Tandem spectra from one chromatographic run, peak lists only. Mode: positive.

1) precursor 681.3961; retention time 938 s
weak, below 10%: 171.115; 215.100; 229.122; 239.231; 257.127; 257.187; 261.107; 286.185; 295.165; 313.307; 333.207; 349.198; 350.190; 591.324; 610.362; 617.384; 665.373
medium, 10-30%: 239.176; 267.173; 297.182; 303.194; 314.184; 316.200; 332.196; 609.360; 628.368; 647.379; 664.383
strong, 30-70%: 285.181; 331.191; 627.364; 646.387; 663.391
very strong, above 70% of base peak: 313.179; 315.196; 645.380

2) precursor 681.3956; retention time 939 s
weak, below 10%: 95.084; 109.100; 155.079; 187.070; 221.086; 229.124; 231.140; 239.185; 240.182; 257.119; 257.191; 286.188; 295.178; 599.419; 601.390; 610.355; 629.353; 665.396
medium, 10-30%: 297.180; 303.193; 314.181; 316.193; 332.191; 349.197; 609.351; 627.369; 628.367; 647.373; 664.393
strong, 30-70%: 285.188; 313.182; 646.378; 663.383
very strong, above 70% of base peak: 315.194; 331.191; 645.378

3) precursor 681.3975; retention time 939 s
weak, below 10%: 99.083; 109.097; 131.084; 173.065; 231.142; 286.184; 295.165; 298.179; 333.216; 582.364; 591.363; 601.357; 610.362; 663.610; 665.390; 665.474
medium, 10-30%: 239.175; 257.190; 297.180; 303.196; 314.184; 316.202; 332.190; 349.199; 609.358; 628.372; 647.380; 664.395
strong, 30-70%: 285.186; 313.180; 627.358; 646.391; 663.392
very strong, above 70% of base peak: 315.195; 331.189; 645.379

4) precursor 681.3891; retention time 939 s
weak, below 10%: 81.069; 109.101; 155.083; 163.073; 229.135; 267.176; 286.192; 297.184; 333.198; 591.339; 591.392; 600.357; 601.388; 610.341; 628.389; 646.510; 647.392; 665.381
medium, 10-30%: 239.176; 257.185; 295.166; 303.199; 314.180; 332.193; 349.198; 609.344; 627.364
strong, 30-70%: 285.185; 313.180; 316.198; 331.188; 646.379; 663.394; 664.393
very strong, above 70% of base peak: 315.195; 645.378

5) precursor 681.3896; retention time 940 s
weak, below 10%: 141.089; 175.083; 187.075; 240.175; 241.208; 257.118; 257.183; 267.180; 286.185; 313.283; 349.203; 583.370; 601.383; 610.352; 665.406
medium, 10-30%: 155.091; 239.176; 295.164; 297.183; 303.190; 314.179; 316.206; 332.190; 333.202; 609.353; 627.365; 628.349; 647.372
strong, 30-70%: 285.187; 313.182; 331.189; 646.395; 664.394
very strong, above 70% of base peak: 315.196; 645.374; 663.391

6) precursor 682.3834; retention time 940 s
weak, below 10%: 83.088; 109.101; 185.135; 240.181; 241.124; 257.118; 257.185; 286.186; 287.217; 332.195; 333.207; 601.370; 610.371; 645.516; 647.392; 664.517; 665.385
medium, 10-30%: 155.082; 239.182; 285.182; 285.228; 297.183; 303.193; 314.185; 316.200; 349.205; 609.353; 627.359; 628.367; 646.372
strong, 30-70%: 313.178; 331.190; 645.375; 663.387; 664.388
very strong, above 70% of base peak: 315.193

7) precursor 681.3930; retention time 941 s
weak, below 10%: 95.084; 229.119; 240.183; 257.189; 295.165; 297.179; 304.194; 314.180; 333.205; 349.205; 609.365; 610.356; 628.369; 665.386
medium, 10-30%: 239.178; 285.185; 303.191; 316.193; 332.194; 627.367; 646.385
strong, 30-70%: 313.179; 331.188; 645.373; 663.392; 664.397
very strong, above 70% of base peak: 315.195

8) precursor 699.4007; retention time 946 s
weak, below 10%: 159.121; 194.161; 203.101; 205.085; 205.123; 210.078; 235.092; 241.123; 247.151; 248.138; 251.172; 255.162; 257.120; 277.147; 298.188; 299.233; 303.192; 317.220; 349.195; 350.216; 553.386
medium, 10-30%: 175.077; 231.142; 241.196; 259.127; 269.187; 288.212; 313.179; 316.191; 332.193; 334.210
strong, 30-70%: 297.184; 331.183; 333.209
very strong, above 70% of base peak: 287.197; 315.194

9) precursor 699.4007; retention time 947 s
weak, below 10%: 83.084; 111.114; 163.071; 177.089; 189.080; 205.121; 217.131; 219.187; 223.101; 232.145; 233.115; 235.094; 241.126; 241.195; 247.140; 259.130; 263.121; 277.139; 285.223; 298.193; 310.087; 313.191; 315.280; 349.219
medium, 10-30%: 175.073; 231.138; 269.187; 288.204; 316.199; 331.190; 332.194; 334.224
strong, 30-70%: 287.202; 297.184; 333.205
very strong, above 70% of base peak: 315.194

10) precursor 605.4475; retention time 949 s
weak, below 10%: 84.101; 105.069; 109.099; 119.085; 147.117; 159.122; 163.076; 165.092; 175.147; 177.160; 180.107; 207.136; 208.145; 215.137; 229.169; 234.155; 286.226
medium, 10-30%: 81.069; 83.084; 95.085; 123.117; 149.131; 187.150; 193.118; 201.162; 219.137; 221.152; 248.168; 258.231
strong, 30-70%: 179.106; 233.151; 247.166; 257.226; 285.220; 304.237
very strong, above 70% of base peak: 303.233

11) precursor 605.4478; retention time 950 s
weak, below 10%: 69.069; 81.070; 95.085; 133.095; 145.101; 147.114; 149.132; 163.148; 165.091; 173.131; 180.110; 187.148; 191.106; 201.165; 207.136; 229.155; 229.182; 234.156; 248.175; 286.223; 305.232
medium, 10-30%: 83.085; 109.102; 123.119; 193.121; 215.145; 219.138; 221.150; 258.228; 285.222; 304.233
strong, 30-70%: 179.106; 233.152; 247.170; 257.225
very strong, above 70% of base peak: 303.231

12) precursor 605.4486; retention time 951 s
weak, below 10%: 69.069; 95.083; 131.085; 133.101; 137.132; 145.099; 147.116; 149.133; 163.148; 165.091; 175.151; 180.111; 191.106; 207.138; 215.145; 229.158; 234.154; 248.173; 305.240
medium, 10-30%: 81.069; 83.085; 109.100; 123.116; 187.147; 193.121; 201.163; 219.138; 221.153; 258.230; 285.221; 304.233
strong, 30-70%: 179.106; 233.152; 247.169; 257.226
very strong, above 70% of base peak: 303.231

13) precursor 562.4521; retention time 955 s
weak, below 10%: 191.136; 416.757; 504.413
very strong, above 70% of base peak: 562.458

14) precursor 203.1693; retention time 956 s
weak, below 10%: 77.039; 83.081; 92.060; 103.053; 117.069; 123.113; 131.085; 134.100; 135.116; 145.098; 146.113; 148.123; 159.113; 173.156; 175.147
medium, 10-30%: 67.053; 69.072; 79.052; 93.069; 95.086; 106.072; 107.084; 109.101; 120.087; 121.101; 161.130
strong, 30-70%: 81.069; 91.053; 119.085; 133.100
very strong, above 70% of base peak: 105.070; 147.114

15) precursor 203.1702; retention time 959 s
weak, below 10%: 69.070; 103.051; 106.077; 117.065; 120.087; 121.101; 134.102; 135.119; 159.114; 160.120
medium, 10-30%: 67.053; 79.055; 93.071; 107.085; 109.099; 131.082; 145.100; 148.117; 161.130
strong, 30-70%: 81.069; 91.054; 95.086; 119.084; 133.102; 147.116
very strong, above 70% of base peak: 105.069

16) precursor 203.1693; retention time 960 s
weak, below 10%: 77.040; 83.083; 92.059; 103.053; 106.071; 108.089; 120.089; 123.120; 132.093; 134.105; 173.126; 175.149; 175.182
medium, 10-30%: 67.053; 69.068; 79.054; 81.070; 93.070; 95.086; 107.085; 109.100; 121.099; 131.085; 145.101; 148.117; 159.110; 161.137
strong, 30-70%: 91.054; 119.085; 133.099; 147.117
very strong, above 70% of base peak: 105.070

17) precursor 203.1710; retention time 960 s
weak, below 10%: 69.069; 77.038; 79.055; 92.059; 93.068; 110.101; 120.088; 121.102; 131.088; 134.103; 135.115; 145.100; 146.105; 148.120; 173.133
medium, 10-30%: 67.054; 81.070; 91.056; 95.086; 107.086; 109.100; 133.101; 161.131
strong, 30-70%: 119.085; 147.116
very strong, above 70% of base peak: 105.069

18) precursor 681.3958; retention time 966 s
weak, below 10%: 109.097; 111.117; 203.072; 205.121; 221.077; 231.153; 239.095; 241.191; 249.099; 253.192; 288.194; 295.181; 314.253; 315.348; 317.213; 331.334; 334.205; 627.376; 645.382; 645.479; 646.380
medium, 10-30%: 257.119; 287.200; 297.182; 314.178; 316.202; 332.192; 333.207; 349.200; 664.386; 681.391
strong, 30-70%: 313.180; 315.196; 663.377
very strong, above 70% of base peak: 331.189

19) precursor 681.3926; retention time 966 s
weak, below 10%: 95.116; 201.101; 241.114; 287.198; 314.177; 316.194; 333.193; 627.376; 645.375; 646.394; 663.570; 665.403
medium, 10-30%: 257.117; 297.180; 313.182; 332.191; 349.200; 664.380
strong, 30-70%: 315.193; 663.386
very strong, above 70% of base peak: 331.191

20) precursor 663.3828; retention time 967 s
weak, below 10%: 151.125; 227.125; 241.214; 245.118; 287.202; 295.165; 298.188; 314.193; 316.199; 333.188; 350.226; 609.351; 611.309; 627.357; 647.464
medium, 10-30%: 257.117; 297.185; 332.192; 349.206
strong, 30-70%: 313.178
very strong, above 70% of base peak: 315.193; 331.192

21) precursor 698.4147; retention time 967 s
weak, below 10%: 241.153; 275.125; 295.184; 295.268; 296.167; 297.195; 312.232; 313.263; 333.202; 349.202; 351.258; 607.366; 627.347; 627.432; 645.370; 646.384; 665.393
medium, 10-30%: 257.122; 258.116; 314.177; 316.190; 332.194; 664.487
strong, 30-70%: 313.178; 315.194; 664.386
very strong, above 70% of base peak: 331.191; 663.388

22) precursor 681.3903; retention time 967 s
weak, below 10%: 229.123; 295.159; 297.188; 314.185; 317.197; 627.375; 665.385
medium, 10-30%: 257.116; 316.205; 332.192; 349.200; 664.395
strong, 30-70%: 313.180; 315.197; 663.386
very strong, above 70% of base peak: 331.190

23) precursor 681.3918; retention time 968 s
weak, below 10%: 203.078; 295.171; 314.183; 665.389
medium, 10-30%: 257.116; 297.187; 316.197; 332.194; 349.201; 664.386
strong, 30-70%: 313.180; 315.193; 663.385
very strong, above 70% of base peak: 331.189

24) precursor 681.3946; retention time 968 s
weak, below 10%: 203.072; 314.182; 333.202; 645.371
medium, 10-30%: 257.117; 297.185; 316.199; 332.193; 349.201; 664.393
strong, 30-70%: 313.179; 315.195; 663.392
very strong, above 70% of base peak: 331.191

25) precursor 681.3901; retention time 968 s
weak, below 10%: 203.069; 258.119; 295.172; 314.190; 349.201; 645.367; 665.420
medium, 10-30%: 257.114; 297.188; 316.200; 332.194; 664.393
strong, 30-70%: 313.179; 315.195; 663.386
very strong, above 70% of base peak: 331.192

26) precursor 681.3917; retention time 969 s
weak, below 10%: 295.163; 314.182; 627.363; 645.378; 665.384
medium, 10-30%: 257.116; 297.187; 316.198; 332.193; 349.196; 664.396
strong, 30-70%: 313.177; 315.195; 663.386
very strong, above 70% of base peak: 331.189

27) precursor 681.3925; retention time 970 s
weak, below 10%: 203.069; 314.187; 665.398
medium, 10-30%: 257.117; 297.185; 316.195; 332.193; 349.203
strong, 30-70%: 313.177; 315.195; 663.388; 664.392
very strong, above 70% of base peak: 331.190

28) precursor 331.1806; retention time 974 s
weak, below 10%: 81.079; 97.100; 117.069; 119.086; 131.048; 131.083; 132.050; 133.069; 145.062; 159.081; 177.095; 187.063; 190.100; 191.102; 206.095; 208.184; 243.174; 247.250; 259.132; 273.140
medium, 10-30%: 125.095; 205.084; 275.127; 313.174
strong, 30-70%: 207.102; 248.098
very strong, above 70% of base peak: 247.095

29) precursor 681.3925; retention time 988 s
weak, below 10%: 295.170; 297.185; 299.190; 314.183; 317.206; 333.209; 645.371; 646.463; 665.473
medium, 10-30%: 257.113; 316.195; 332.194; 349.201; 665.389
strong, 30-70%: 313.179; 331.188; 664.393
very strong, above 70% of base peak: 315.196; 663.391

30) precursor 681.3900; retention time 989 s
weak, below 10%: 314.183; 333.195; 349.202; 665.383
medium, 10-30%: 257.117; 313.179; 316.193; 332.196
strong, 30-70%: 664.398
very strong, above 70% of base peak: 315.194; 331.189; 663.389

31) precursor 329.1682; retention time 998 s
weak, below 10%: 69.070; 85.066; 95.087; 121.061; 124.089; 160.101; 206.089; 246.092; 247.104; 259.099
medium, 10-30%: 159.076; 187.074
very strong, above 70% of base peak: 205.085

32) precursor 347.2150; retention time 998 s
weak, below 10%: 125.097; 145.099; 173.106; 189.092; 189.123; 201.092; 205.089; 229.113; 239.139; 245.113; 257.155; 287.198
medium, 10-30%: 192.117; 316.208
strong, 30-70%: 315.196
very strong, above 70% of base peak: 191.107

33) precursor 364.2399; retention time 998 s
weak, below 10%: 157.128; 173.089; 189.084; 192.112; 231.098; 243.134; 245.121; 297.184; 298.190
medium, 10-30%: 259.134; 316.208
strong, 30-70%: 315.198
very strong, above 70% of base peak: 191.104

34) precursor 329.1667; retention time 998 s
weak, below 10%: 109.065; 125.091; 143.049; 159.072; 178.117; 206.094; 207.098; 209.137; 233.091; 245.103; 246.098; 248.097; 259.105; 313.173
medium, 10-30%: 95.084; 121.064; 123.080; 124.087; 187.075
very strong, above 70% of base peak: 205.087

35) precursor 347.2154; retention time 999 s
weak, below 10%: 105.071; 125.094; 145.113; 173.097; 203.105; 217.130; 231.098; 231.173; 243.144; 243.201; 245.164; 257.146; 258.142; 259.124; 287.203; 316.196; 316.285; 317.210
medium, 10-30%: 192.108; 245.115; 297.184
strong, 30-70%: 315.196
very strong, above 70% of base peak: 191.108

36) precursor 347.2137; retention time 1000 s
weak, below 10%: 83.085; 125.095; 171.079; 173.097; 189.089; 231.103; 243.095; 243.137; 246.134; 257.148; 297.179; 316.205
medium, 10-30%: 192.109; 245.116; 259.132
strong, 30-70%: 315.195
very strong, above 70% of base peak: 191.106

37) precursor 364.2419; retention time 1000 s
weak, below 10%: 145.110; 171.121; 173.097; 201.138; 217.115; 231.099; 245.138; 257.152; 287.209; 297.180
medium, 10-30%: 192.112; 316.197
strong, 30-70%: 315.197
very strong, above 70% of base peak: 191.108

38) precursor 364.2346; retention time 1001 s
weak, below 10%: 83.085; 97.110; 125.094; 161.068; 173.136; 211.099; 229.122; 245.120; 246.117; 257.146; 273.180; 317.195
medium, 10-30%: 192.109; 287.205; 316.194
strong, 30-70%: 315.196
very strong, above 70% of base peak: 191.106

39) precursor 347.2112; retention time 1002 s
weak, below 10%: 171.073; 189.084; 213.105; 217.120; 231.103; 231.140; 235.128; 241.109; 243.129; 251.157; 257.173; 259.135; 287.190; 297.183; 316.198
medium, 10-30%: 83.084; 192.110; 245.119; 315.197
very strong, above 70% of base peak: 191.107

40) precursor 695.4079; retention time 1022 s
weak, below 10%: 69.070; 71.045; 109.102; 111.134; 145.094; 229.156; 231.135; 241.191; 247.132; 269.202; 271.137; 288.206; 314.182; 316.201; 328.206; 331.190; 332.191; 333.273; 347.200; 364.227; 663.368; 679.405
medium, 10-30%: 287.199; 297.184; 298.185; 313.184; 327.198; 329.210; 346.211; 363.210; 659.385; 660.398; 678.419
strong, 30-70%: 315.194; 677.392
very strong, above 70% of base peak: 345.209

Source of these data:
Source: Eremophila tietkensii
Instrument: micrOTOF-Q II
Study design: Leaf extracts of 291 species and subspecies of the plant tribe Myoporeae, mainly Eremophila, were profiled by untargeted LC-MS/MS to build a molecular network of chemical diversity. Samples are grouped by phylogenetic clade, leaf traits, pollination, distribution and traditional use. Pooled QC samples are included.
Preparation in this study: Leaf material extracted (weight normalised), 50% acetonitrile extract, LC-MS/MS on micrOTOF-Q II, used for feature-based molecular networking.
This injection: setting: eremean; material: leaf extract; phylogenetic clade: h11
Dataset: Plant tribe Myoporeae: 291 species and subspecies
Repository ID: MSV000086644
